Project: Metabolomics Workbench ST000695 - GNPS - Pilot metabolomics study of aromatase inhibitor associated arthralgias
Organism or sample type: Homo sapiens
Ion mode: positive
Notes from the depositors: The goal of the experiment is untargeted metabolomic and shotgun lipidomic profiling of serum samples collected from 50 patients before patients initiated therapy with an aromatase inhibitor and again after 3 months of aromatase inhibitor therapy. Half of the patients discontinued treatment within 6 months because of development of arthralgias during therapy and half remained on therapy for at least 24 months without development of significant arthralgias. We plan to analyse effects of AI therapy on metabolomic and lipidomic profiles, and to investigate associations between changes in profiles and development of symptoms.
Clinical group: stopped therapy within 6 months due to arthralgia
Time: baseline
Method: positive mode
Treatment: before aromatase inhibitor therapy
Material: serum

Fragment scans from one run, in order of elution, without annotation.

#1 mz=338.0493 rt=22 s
71.0340 <18>
73.0311 <4>
88.0590 <17>
90.0563 <3>
105.0848 <3>
177.0325 <97>
179.0296 <100>
194.0563 <2>
230.0326 <4>
232.0296 <7>
283.0327 <3>
285.0304 <12>

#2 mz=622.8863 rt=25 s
112.8959 <16>
114.8936 <29>
136.9417 <21>
218.9451 <20>
268.8302 <15>
276.9016 <16>
278.9022 <66>
284.9716 <18>
292.8766 <24>
294.8763 <72>
300.9488 <23>
316.9221 <37>
360.9576 <16>
440.9076 <15>
442.7348 <17>
442.9021 <28>
458.8846 <55>
524.7421 <40>
524.9003 <30>
540.8867 <28>
540.9674 <14>
622.8912 <100>

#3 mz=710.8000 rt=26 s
136.9409 <41>
218.9447 <46>
234.9166 <39>
236.9154 <24>
276.9029 <20>
284.9695 <24>
292.8783 <36>
300.9476 <21>
316.9228 <55>
332.8951 <29>
334.8912 <41>
414.9024 <29>
416.8949 <25>
432.8387 <21>
448.9816 <38>
464.9467 <23>
512.8730 <30>
514.8674 <54>
546.9607 <53>
554.8434 <23>
612.8458 <100>
710.7984 <50>

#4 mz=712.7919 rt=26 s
112.8982 <14>
138.9411 <13>
234.9123 <13>
236.9138 <18>
276.8981 <27>
292.8725 <27>
294.8696 <23>
300.9494 <17>
316.9244 <19>
318.9142 <13>
334.8952 <15>
336.8936 <12>
416.9005 <13>
514.8686 <20>
516.8448 <12>
516.8678 <11>
530.8196 <20>
532.8145 <34>
548.7787 <45>
614.8563 <27>
652.7382 <11>
712.7939 <100>

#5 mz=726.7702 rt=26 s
136.9396 <18>
218.9429 <25>
234.9191 <27>
284.9720 <37>
292.8774 <34>
300.9474 <67>
316.9199 <46>
382.9493 <33>
448.9871 <17>
464.9503 <43>
480.9229 <27>
530.8234 <24>
546.7772 <25>
546.7994 <18>
546.9437 <52>
546.9600 <36>
562.9309 <100>
570.8426 <30>
628.8068 <29>
628.9630 <32>
644.9318 <20>
726.7719 <52>

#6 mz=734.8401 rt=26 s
112.8977 <14>
136.9380 <11>
218.9431 <12>
234.9153 <7>
276.8971 <22>
292.8756 <72>
300.9466 <17>
316.9164 <20>
456.8796 <52>
472.8617 <30>
480.9175 <16>
496.8896 <7>
538.8876 <28>
554.8652 <70>
562.7618 <11>
562.9339 <15>
570.8281 <21>
578.8990 <21>
636.8516 <23>
636.8734 <10>
636.8892 <7>
734.8384 <100>

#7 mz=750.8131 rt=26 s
112.8952 <8>
136.9383 <6>
218.9431 <8>
234.9223 <14>
276.9009 <13>
284.8023 <6>
292.8766 <74>
300.9477 <11>
308.8490 <13>
316.9213 <24>
390.8455 <12>
456.8784 <19>
472.8535 <50>
488.8289 <17>
496.9014 <21>
546.9579 <6>
554.8666 <47>
570.8382 <64>
578.9161 <10>
586.8109 <20>
652.8351 <37>
750.8166 <100>

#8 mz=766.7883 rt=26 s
112.8974 <12>
136.9398 <16>
218.9423 <17>
234.9189 <25>
292.8755 <80>
300.9486 <13>
308.8547 <50>
316.9210 <56>
332.8965 <22>
390.8546 <39>
414.8884 <9>
414.9160 <9>
472.8604 <80>
488.8340 <100>
496.8897 <9>
570.8354 <52>
570.8679 <16>
586.8051 <71>
594.8745 <24>
668.8109 <55>
758.8795 <9>
766.7820 <96>

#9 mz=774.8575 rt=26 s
136.9395 <11>
218.9431 <22>
234.9170 <21>
300.9474 <18>
308.8498 <2>
316.9216 <72>
332.8915 <24>
382.9480 <4>
398.9232 <23>
414.8993 <19>
480.9303 <22>
496.9016 <51>
512.8780 <15>
562.9276 <1>
578.9065 <43>
594.8753 <63>
610.8245 <2>
610.8582 <5>
676.8820 <33>
692.8627 <2>
714.7955 <2>
774.8607 <100>

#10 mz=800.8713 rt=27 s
136.9389 <12>
276.9057 <21>
292.8764 <31>
300.9520 <11>
310.8456 <9>
316.9182 <9>
332.8959 <25>
408.8395 <11>
440.9226 <9>
456.8888 <13>
464.9608 <15>
472.8571 <11>
506.7969 <10>
522.9155 <25>
538.8897 <46>
562.9276 <26>
604.7901 <40>
620.8859 <25>
636.8757 <9>
702.7534 <23>
702.8956 <12>
800.8657 <100>

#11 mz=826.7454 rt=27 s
136.9402 <37>
294.8745 <34>
316.9232 <34>
318.9183 <70>
466.9458 <54>
482.9220 <63>
532.8163 <66>
546.7880 <35>
546.9447 <55>
548.7863 <100>
548.9587 <37>
564.7775 <38>
564.9391 <50>
628.7785 <48>
630.7973 <40>
646.7659 <51>
646.9315 <43>
662.8953 <71>
726.9454 <34>
728.9542 <60>
777.4472 <70>
777.4703 <41>

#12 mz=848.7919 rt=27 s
136.9409 <11>
276.9023 <14>
292.8753 <50>
308.8546 <10>
316.9178 <18>
456.8835 <20>
472.8537 <58>
480.9242 <19>
488.8259 <31>
496.8992 <17>
554.8519 <33>
554.8768 <11>
562.9208 <10>
570.8300 <54>
586.7927 <11>
586.8171 <19>
594.8760 <19>
652.8343 <27>
668.7998 <25>
750.8050 <64>
799.4608 <17>
848.7888 <100>

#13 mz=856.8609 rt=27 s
136.9421 <9>
218.9443 <16>
234.9183 <9>
300.9486 <20>
316.9220 <49>
332.8911 <7>
382.9484 <7>
398.9231 <21>
414.8975 <14>
464.9588 <7>
480.9256 <39>
496.9004 <42>
512.8773 <10>
562.9404 <16>
578.9059 <61>
586.7855 <4>
594.8759 <28>
660.9088 <23>
676.8793 <45>
758.7104 <4>
758.8827 <41>
856.8620 <100>

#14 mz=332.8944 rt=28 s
136.9409 <100>
234.1790 <2>
234.9177 <74>
332.8956 <19>

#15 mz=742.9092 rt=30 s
136.9411 <96>
218.9496 <34>
234.9181 <6>
268.8347 <7>
284.9730 <36>
292.8731 <43>
300.9476 <90>
316.9219 <68>
425.1512 <9>
464.9687 <27>
480.9192 <46>
480.9348 <51>
546.7800 <10>
562.9293 <100>
562.9564 <30>
578.9011 <81>
638.8446 <21>

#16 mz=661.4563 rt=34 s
89.0609 <2>
133.0838 <4>
145.1193 <3>
159.1380 <2>
191.1225 <2>
245.1947 <2>
299.1413 <3>
363.0498 <30>
375.0594 <17>
415.2539 <2>
425.1339 <30>
432.2354 <3>
433.2527 <2>
437.1830 <7>
437.1954 <13>
453.1670 <100>
454.1747 <10>
455.1623 <15>
455.1813 <5>
467.1417 <3>
579.3532 <4>
652.9370 <10>

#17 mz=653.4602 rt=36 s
119.0846 <3>
131.1064 <4>
145.1170 <4>
147.1089 <3>
159.1417 <2>
191.1239 <5>
203.1547 <3>
220.1743 <3>
237.0764 <2>
237.0861 <4>
238.0857 <4>
249.1658 <3>
261.2242 <2>
267.1781 <3>
300.7147 <3>
415.2094 <4>
437.1759 <7>
437.1968 <32>
439.1928 <5>
453.1596 <30>
644.9398 <7>
653.4641 <100>

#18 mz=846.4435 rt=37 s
119.0856 <13>
135.0802 <4>
281.1387 <10>
295.1182 <2>
397.2009 <2>
415.2104 <100>
432.2368 <42>
846.4419 <15>

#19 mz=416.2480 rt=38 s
119.0864 <100>
120.0894 <55>
135.0806 <5>
136.0842 <3>
282.1428 <2>

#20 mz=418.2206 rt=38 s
107.0847 <5>
119.0849 <54>
120.0887 <40>
121.0931 <13>
122.0954 <2>
133.0708 <2>
135.0813 <6>
136.0845 <3>
137.0918 <2>
263.0915 <1>
267.1260 <3>
281.1262 <8>
383.3239 <5>
401.1890 <5>
401.2177 <2>
418.2203 <100>

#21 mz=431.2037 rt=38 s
105.0768 <7>
119.0832 <32>
120.0892 <24>
133.0653 <100>
135.0786 <3>
195.0282 <2>
195.0459 <7>
216.1185 <14>
237.0768 <18>
279.1189 <8>
279.1307 <32>
281.1357 <5>
297.1341 <72>
415.2021 <10>
431.2078 <8>

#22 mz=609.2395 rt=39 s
116.9682 <7>
195.0366 <100>
609.2410 <33>

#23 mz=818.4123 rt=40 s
119.0863 <9>
135.0811 <2>
281.1370 <7>
387.1819 <19>
397.2031 <2>
404.2079 <11>
415.2121 <100>
432.2381 <54>
818.4160 <20>

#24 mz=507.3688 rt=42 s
59.0524 <3>
89.0610 <6>
101.0602 <3>
101.0963 <2>
133.0857 <3>
145.1247 <4>
159.1372 <6>
177.1117 <3>
189.1487 <4>
191.1286 <3>
203.1607 <4>
221.1399 <2>
285.7185 <3>
349.2631 <3>
379.2813 <3>
425.1407 <10>
437.3108 <2>
447.1827 <2>
489.3623 <4>
498.8583 <36>
505.7542 <3>
507.3694 <100>

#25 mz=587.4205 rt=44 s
89.0593 <4>
133.0845 <4>
134.0885 <2>
145.1203 <4>
147.1002 <4>
159.1409 <2>
173.0751 <3>
235.1523 <2>
252.1783 <2>
283.1712 <2>
299.1451 <3>
371.2302 <4>
372.2413 <5>
380.7641 <2>
407.3018 <2>
437.1945 <22>
437.3017 <1>
453.1753 <4>
527.0947 <5>
570.4403 <2>
578.9099 <21>
587.4252 <100>

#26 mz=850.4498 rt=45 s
119.0857 <17>
120.0893 <10>
135.0805 <6>
159.1375 <7>
189.1492 <6>
281.1406 <5>
283.1482 <5>
415.2123 <46>
416.2160 <68>
417.2166 <100>
418.2214 <67>
419.2269 <25>
432.2366 <17>
433.2447 <39>
434.2441 <45>
435.2484 <39>
436.1927 <6>
436.2430 <8>
436.2676 <6>
438.1961 <9>
833.5884 <5>
850.4587 <37>

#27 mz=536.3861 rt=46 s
89.0612 <2>
122.0816 <4>
133.0876 <2>
145.1199 <2>
203.1626 <2>
261.2104 <3>
281.0486 <4>
395.1110 <5>
438.2021 <4>
451.1580 <3>
451.1774 <2>
453.1548 <3>
454.1734 <100>
519.1942 <4>
519.2242 <14>
527.8763 <9>
536.3928 <56>

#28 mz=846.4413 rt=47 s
119.0863 <10>
135.0810 <3>
281.1396 <7>
415.2117 <100>
432.2390 <34>
846.4442 <11>

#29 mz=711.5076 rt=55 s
89.0609 <2>
145.1285 <2>
159.1348 <3>
177.1108 <1>
205.1407 <1>
219.1613 <2>
280.0833 <1>
297.1552 <1>
415.1904 <2>
415.2180 <1>
416.2243 <1>
433.2314 <1>
437.1931 <11>
453.1621 <4>
453.1944 <1>
517.2735 <1>
527.1180 <2>
589.0821 <2>
651.0614 <1>
651.1630 <2>
702.9985 <5>
711.5068 <100>

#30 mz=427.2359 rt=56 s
59.0635 <34>
89.0635 <2>
115.1192 <1>
119.0870 <4>
133.0890 <1>
284.1813 <3>
363.3458 <1>
367.2517 <1>
373.3255 <1>
391.3359 <2>
410.3220 <8>
410.3325 <4>
418.3148 <1>
427.2359 <100>

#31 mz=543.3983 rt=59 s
59.0514 <3>
133.0882 <2>
145.1233 <3>
147.1033 <2>
159.1373 <3>
161.1174 <2>
184.0722 <6>
189.1482 <3>
203.1621 <4>
205.1443 <3>
219.1567 <2>
437.1947 <16>
470.1194 <14>
483.1711 <6>
487.0848 <3>
487.1068 <18>
514.3555 <2>
526.1920 <12>
526.2212 <3>
526.4020 <2>
534.8815 <26>
543.3966 <100>

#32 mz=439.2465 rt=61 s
119.0873 <100>
133.0621 <19>
135.0799 <6>
195.0379 <2>
239.1503 <3>
261.1118 <69>
261.1295 <10>
277.1130 <13>
305.1788 <6>
353.2579 <6>
378.9660 <3>
404.2578 <3>
439.2521 <23>

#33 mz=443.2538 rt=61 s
59.0624 <38>
117.0942 <2>
119.0862 <16>
120.0886 <5>
133.0675 <2>
134.0725 <6>
135.0758 <1>
142.9406 <1>
151.0761 <1>
163.1063 <1>
200.1133 <2>
263.1232 <2>
263.1376 <2>
264.1332 <8>
398.2017 <14>
426.2512 <5>
426.3153 <2>
443.2567 <100>

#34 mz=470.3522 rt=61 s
59.0531 <15>
74.0996 <10>
89.0613 <29>
133.0642 <8>
133.0885 <29>
145.1194 <12>
171.1703 <9>
186.0804 <12>
191.1305 <8>
205.1440 <9>
327.1898 <8>
327.2009 <20>
389.3492 <11>
417.3302 <13>
417.3435 <14>
429.1337 <19>
435.2272 <12>
435.3442 <59>
451.9044 <12>
453.3203 <26>
453.3500 <100>
461.8383 <67>

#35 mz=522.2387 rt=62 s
105.0704 <3>
260.9904 <6>
265.1105 <2>
337.0249 <11>
385.1640 <3>
393.0890 <48>
449.1482 <100>
466.1863 <3>
505.2173 <25>
513.3752 <7>
522.2386 <25>

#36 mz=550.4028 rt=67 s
59.0529 <5>
105.0713 <16>
119.0502 <12>
119.0884 <4>
145.1222 <6>
191.1286 <5>
235.1494 <9>
249.1639 <5>
272.2595 <6>
314.7422 <3>
365.7812 <4>
370.1792 <6>
395.2721 <8>
399.1768 <6>
399.1877 <11>
449.1540 <6>
477.1707 <4>
477.1980 <7>
505.2337 <51>
533.2282 <29>
541.8961 <19>
550.4088 <100>

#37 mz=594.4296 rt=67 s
59.0511 <2>
89.0611 <2>
101.0967 <2>
103.0733 <2>
147.1000 <2>
159.1401 <5>
191.1291 <3>
203.1660 <5>
279.1658 <2>
281.1485 <5>
281.2421 <4>
299.2599 <3>
316.2890 <2>
407.2956 <2>
440.3181 <2>
443.1985 <4>
532.2266 <2>
577.2642 <2>
577.2847 <8>
577.4484 <2>
585.9188 <19>
594.4317 <100>

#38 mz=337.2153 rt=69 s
59.0635 <54>
130.8966 <2>
133.0659 <17>
159.1149 <3>
187.1119 <5>
201.0408 <2>
279.0819 <4>
279.0928 <7>
337.2133 <100>

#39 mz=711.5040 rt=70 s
397.1994 <13>
415.2035 <7>
416.2217 <39>
711.4952 <100>

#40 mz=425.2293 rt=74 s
71.0527 <4>
99.0544 <7>
119.0892 <23>
133.0650 <94>
141.0900 <21>
157.0978 <3>
157.1066 <6>
159.1111 <9>
159.1230 <22>
169.0997 <6>
177.1293 <3>
187.1145 <55>
193.1222 <7>
233.1155 <15>
239.1526 <4>
249.1116 <27>
291.1562 <100>
304.9335 <4>
408.3297 <10>
425.2285 <43>

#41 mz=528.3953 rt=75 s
89.0630 <4>
114.0677 <3>
115.1131 <3>
117.0895 <3>
119.0866 <4>
133.0882 <4>
145.1225 <1>
147.1048 <3>
177.1096 <2>
217.1738 <1>
221.1560 <1>
371.2264 <6>
386.2703 <10>
387.2669 <7>
415.2259 <9>
457.3673 <9>
475.3790 <1>
493.3876 <8>
511.3901 <28>
519.8785 <11>
528.3981 <100>

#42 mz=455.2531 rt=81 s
59.0634 <50>
115.1114 <3>
119.0852 <8>
119.0950 <12>
133.0668 <5>
159.0254 <5>
159.1420 <3>
283.1738 <12>
284.1905 <2>
446.8288 <9>
455.2521 <100>

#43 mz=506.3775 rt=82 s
59.0471 <8>
59.0647 <5>
101.1015 <8>
103.0749 <4>
145.1206 <11>
159.1378 <17>
203.1706 <5>
279.2102 <4>
365.2751 <7>
471.1991 <14>
497.8526 <3>
497.8825 <6>
506.3766 <100>

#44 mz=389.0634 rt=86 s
116.9686 <29>
134.9775 <3>
149.0473 <2>
152.9892 <2>
195.0362 <100>
207.0280 <2>
223.0654 <2>
329.0107 <3>
371.0570 <19>
389.0683 <8>

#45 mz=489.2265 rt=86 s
59.0625 <39>
119.0817 <1>
119.0910 <1>
120.0864 <1>
133.0645 <7>
134.0710 <9>
237.1010 <3>
249.1093 <10>
250.1140 <12>
275.1689 <2>
309.1719 <2>
472.2716 <5>
472.2864 <4>
489.2261 <100>

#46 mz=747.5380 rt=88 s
177.1102 <16>
520.3352 <56>
747.5489 <100>

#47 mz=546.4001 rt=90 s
71.0872 <1>
89.0598 <3>
104.1082 <1>
121.0643 <2>
133.0878 <3>
165.0916 <2>
177.1131 <3>
184.0729 <42>
185.0770 <1>
209.1150 <2>
247.2068 <3>
273.2289 <1>
291.2336 <7>
317.1771 <2>
335.2540 <3>
359.2038 <1>
403.2337 <9>
426.1619 <3>
528.3414 <7>
529.2567 <1>
529.3704 <34>
546.3945 <100>

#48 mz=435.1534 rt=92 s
116.9713 <1>
119.0851 <4>
120.0888 <1>
134.9749 <1>
135.0830 <3>
157.1045 <1>
183.0493 <2>
195.0463 <2>
314.9822 <5>
317.1771 <15>
374.9204 <3>
375.0021 <4>
375.0161 <1>
375.1257 <3>
375.1439 <2>
375.1643 <1>
375.1869 <1>
377.1851 <1>
417.3304 <9>
418.2209 <5>
418.2414 <2>
435.1567 <100>

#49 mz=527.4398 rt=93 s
59.0625 <28>
89.0601 <2>
104.1047 <2>
133.0839 <2>
151.1016 <1>
196.9554 <1>
217.0124 <1>
219.1783 <6>
237.0890 <1>
238.9961 <3>
284.1917 <2>
327.1866 <3>
328.1987 <4>
332.1463 <2>
332.3122 <1>
386.2875 <2>
407.1959 <2>
467.1965 <4>
468.2539 <1>
471.1242 <4>
491.3185 <2>
527.4394 <100>

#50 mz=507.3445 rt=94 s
105.0725 <6>
119.0467 <2>
121.0605 <2>
195.0358 <9>
249.1087 <3>
250.1250 <2>
285.1871 <2>
345.1982 <2>
366.2708 <4>
370.1715 <9>
446.9650 <4>
447.1320 <4>
447.1768 <6>
490.2323 <57>
507.3410 <100>

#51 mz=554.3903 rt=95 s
133.0854 <2>
184.0739 <43>
313.2779 <2>
360.2635 <3>
371.0976 <2>
413.2621 <11>
496.3387 <100>
501.3973 <4>
519.3986 <5>
537.4222 <6>
554.3951 <10>

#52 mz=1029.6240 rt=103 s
475.2193 <4>
496.3418 <11>
497.3416 <6>
518.3106 <1>
534.2948 <36>
763.0007 <1>
1011.1406 <1>
1029.6278 <100>

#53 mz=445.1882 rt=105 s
57.0742 <1>
59.0620 <1>
83.0496 <1>
147.1154 <2>
159.0806 <1>
205.0378 <1>
215.1408 <2>
223.0524 <7>
241.0597 <2>
243.1799 <1>
257.0335 <3>
271.2044 <3>
279.1168 <5>
297.1208 <2>
316.0024 <1>
333.0620 <3>
333.0699 <2>
335.1810 <2>
389.1281 <16>
389.1574 <1>
428.3132 <1>
445.1888 <100>

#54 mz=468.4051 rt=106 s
89.0607 <15>
133.0860 <21>
177.1114 <12>
195.1228 <3>
239.1490 <3>
283.1755 <100>
451.3624 <32>

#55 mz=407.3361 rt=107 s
59.0873 <7>
89.0627 <25>
109.1024 <2>
133.0843 <49>
149.0211 <6>
155.0057 <3>
207.0321 <17>
208.0360 <10>
223.0651 <34>
224.0611 <23>
226.0457 <17>
239.1472 <100>
251.2000 <11>
281.0459 <15>
282.0533 <16>
297.0838 <4>
298.0771 <13>
347.1811 <30>
389.3087 <5>
390.1139 <36>
390.2825 <18>
407.3317 <60>

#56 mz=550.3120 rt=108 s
119.0855 <39>
129.0575 <3>
133.0660 <6>
135.0803 <4>
175.0584 <2>
184.0736 <5>
237.1630 <19>
279.1205 <6>
297.1347 <5>
309.1350 <11>
399.2167 <4>
413.1950 <8>
505.2542 <3>
533.2906 <100>
550.3156 <67>

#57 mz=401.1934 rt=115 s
59.0617 <1>
119.0902 <1>
144.1021 <1>
149.0203 <1>
178.9679 <1>
240.2342 <3>
281.1777 <3>
289.0581 <1>
289.0715 <3>
319.1988 <3>
341.1844 <13>
341.2131 <1>
359.1850 <3>
383.2742 <1>
401.1947 <100>

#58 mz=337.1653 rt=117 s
89.0613 <13>
112.9903 <5>
124.9883 <8>
139.0057 <6>
148.9888 <6>
151.0973 <40>
152.1003 <14>
153.0193 <5>
156.9768 <7>
165.0162 <5>
167.0066 <7>
170.9949 <23>
185.0025 <10>
189.0026 <5>
225.0440 <13>
239.0580 <6>
253.0745 <5>
279.0902 <5>
319.1924 <43>
320.2904 <32>
335.1498 <6>
337.1681 <100>

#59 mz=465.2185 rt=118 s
119.0848 <10>
131.0837 <6>
147.0417 <3>
165.0485 <4>
167.0607 <4>
197.0732 <14>
209.1405 <4>
220.1252 <33>
223.1494 <12>
225.0669 <6>
235.1492 <100>
237.1634 <34>
259.0121 <5>
281.1066 <14>
299.1181 <9>
313.1347 <13>
331.1442 <70>
387.1922 <5>
409.1251 <4>
433.1545 <6>
448.3635 <4>
465.2198 <22>

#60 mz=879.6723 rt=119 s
319.1942 <54>
337.2058 <12>
510.3564 <2>
599.4345 <100>
879.6719 <15>

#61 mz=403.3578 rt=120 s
59.0618 <8>
81.0665 <3>
83.0822 <2>
111.0050 <3>
129.0177 <7>
139.0072 <3>
177.1649 <4>
185.0782 <10>
244.1902 <2>
259.1581 <9>
284.2693 <5>
290.0774 <7>
343.1873 <11>
343.2157 <3>
359.1824 <9>
403.3612 <100>

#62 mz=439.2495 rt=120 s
135.0801 <3>
263.1277 <2>
319.1950 <100>
320.1982 <2>
337.2048 <16>
379.2167 <21>
439.2491 <21>

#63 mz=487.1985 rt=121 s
157.0605 <1>
219.0577 <10>
353.1266 <6>
427.0060 <6>
427.1745 <2>
443.3282 <3>
445.0132 <3>
487.2024 <100>
